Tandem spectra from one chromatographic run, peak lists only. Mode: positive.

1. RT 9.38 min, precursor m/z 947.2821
{914.775, 100}
{615.495, 46}
{617.511, 34}
{601.519, 31}
{897.752, 22}
{947.284, 18}
{603.528, 7}
{599.501, 6}
{613.480, 4}
{879.736, 3}
{595.471, 3}
{575.500, 3}
{641.507, 2}
{914.645, 2}
{591.494, 2}
{621.493, 2}
{279.231, 1}
{59.063, 1}
{593.512, 1}
{908.260, 1}
{337.269, 1}

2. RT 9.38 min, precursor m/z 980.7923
{980.807, 100}
{914.779, 33}
{947.289, 22}
{946.764, 17}
{615.494, 11}
{617.509, 11}
{897.744, 8}
{601.512, 7}
{947.762, 7}
{786.596, 7}
{59.064, 3}
{603.536, 2}
{946.849, 2}
{613.477, 2}
{879.746, 2}
{914.699, 2}
{599.501, 2}
{895.735, 1}
{595.479, 1}
{819.624, 1}
{591.509, 1}
{679.488, 1}

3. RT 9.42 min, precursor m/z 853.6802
{853.680, 100}
{817.609, 13}
{59.064, 12}
{850.979, 1}

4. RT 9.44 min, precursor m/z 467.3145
{467.314, 100}
{197.080, 46}
{455.314, 18}
{449.301, 7}
{237.110, 6}
{435.287, 4}
{217.194, 4}
{231.101, 3}
{181.084, 3}
{263.127, 2}
{195.101, 2}
{215.179, 2}
{161.132, 2}
{257.226, 2}
{211.095, 2}
{147.117, 2}
{219.101, 2}
{221.117, 2}
{437.303, 2}
{417.278, 2}
{149.132, 2}
{169.084, 2}

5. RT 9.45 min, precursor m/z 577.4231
{577.423, 100}
{197.080, 49}
{535.375, 35}
{559.410, 5}
{237.112, 4}
{545.397, 3}
{517.362, 2}
{495.348, 2}
{149.131, 2}
{523.373, 2}
{263.127, 2}
{503.348, 1}
{211.095, 1}
{203.178, 1}
{189.163, 1}
{169.086, 1}
{251.126, 1}
{231.100, 1}
{163.147, 1}
{135.117, 1}
{161.132, 1}
{154.061, 1}

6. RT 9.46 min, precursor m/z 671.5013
{671.501, 100}
{659.503, 40}
{197.080, 26}
{603.439, 9}
{603.529, 2}
{639.476, 2}
{237.111, 2}
{653.488, 2}
{509.363, 1}
{627.477, 1}
{641.492, 1}
{149.133, 1}
{475.425, 1}
{189.161, 1}
{217.194, 1}
{507.346, 1}
{669.386, 1}
{263.126, 1}
{203.179, 1}
{177.164, 1}
{535.376, 1}
{229.194, 1}

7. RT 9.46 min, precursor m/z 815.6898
{815.689, 100}
{713.549, 37}
{798.645, 14}
{197.081, 13}
{518.426, 6}
{600.504, 6}
{198.084, 6}
{184.072, 4}
{671.501, 4}
{574.486, 4}
{713.640, 3}
{517.421, 3}
{199.085, 2}
{440.381, 2}
{520.442, 2}
{599.498, 2}
{548.476, 2}
{439.379, 2}
{552.507, 1}
{576.504, 1}
{780.628, 1}
{573.488, 1}

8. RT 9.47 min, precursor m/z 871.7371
{871.729, 100}
{864.736, 75}
{591.496, 54}
{551.501, 25}
{615.495, 14}
{847.734, 10}
{577.515, 7}
{599.503, 7}
{589.478, 6}
{519.440, 6}
{815.693, 6}
{567.438, 5}
{623.503, 4}
{543.440, 4}
{575.500, 4}
{847.672, 3}
{597.483, 3}
{545.454, 2}
{565.483, 2}
{277.216, 2}
{563.467, 2}
{279.233, 2}

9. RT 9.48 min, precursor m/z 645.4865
{645.487, 100}
{197.080, 33}
{545.505, 23}
{441.299, 11}
{399.255, 5}
{237.111, 3}
{627.474, 2}
{545.455, 2}
{203.180, 2}
{545.398, 2}
{305.173, 2}
{149.131, 2}
{549.397, 2}
{509.359, 2}
{163.148, 2}
{189.166, 1}
{463.419, 1}
{613.455, 1}
{563.407, 1}
{435.400, 1}
{325.290, 1}
{409.276, 1}

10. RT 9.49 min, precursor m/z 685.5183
{645.484, 100}
{197.080, 31}
{685.517, 22}
{545.506, 14}
{441.302, 7}
{645.550, 3}
{237.112, 3}
{613.477, 2}
{399.251, 2}
{545.468, 2}
{393.362, 2}
{381.250, 2}
{645.610, 2}
{535.359, 1}
{251.132, 1}
{495.327, 1}
{627.462, 1}
{627.486, 1}
{169.088, 1}
{231.102, 1}
{277.148, 1}
{245.228, 1}

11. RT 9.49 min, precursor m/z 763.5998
{763.601, 100}
{699.530, 75}
{645.488, 59}
{685.516, 21}
{197.081, 18}
{601.518, 10}
{545.510, 10}
{184.072, 7}
{579.534, 5}
{441.300, 5}
{681.523, 3}
{627.488, 3}
{703.571, 3}
{664.615, 3}
{731.578, 3}
{576.498, 3}
{545.467, 3}
{313.290, 3}
{699.619, 3}
{685.552, 2}
{175.148, 2}
{657.176, 2}

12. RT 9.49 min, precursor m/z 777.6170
{777.618, 100}
{763.599, 84}
{645.486, 25}
{699.526, 24}
{685.515, 10}
{576.506, 8}
{590.523, 4}
{731.570, 4}
{184.072, 4}
{699.563, 4}
{548.478, 4}
{490.397, 4}
{699.643, 3}
{480.406, 3}
{197.079, 3}
{745.591, 3}
{504.409, 3}
{386.277, 3}
{479.409, 3}
{231.102, 2}
{477.396, 2}
{604.531, 2}

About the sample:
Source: Rattus norvegicus
Preparation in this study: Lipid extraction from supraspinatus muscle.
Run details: health: rotator cuff tear; setting: left shoulder; material: supraspinatus muscle; time: 10 days after surgery
Dataset: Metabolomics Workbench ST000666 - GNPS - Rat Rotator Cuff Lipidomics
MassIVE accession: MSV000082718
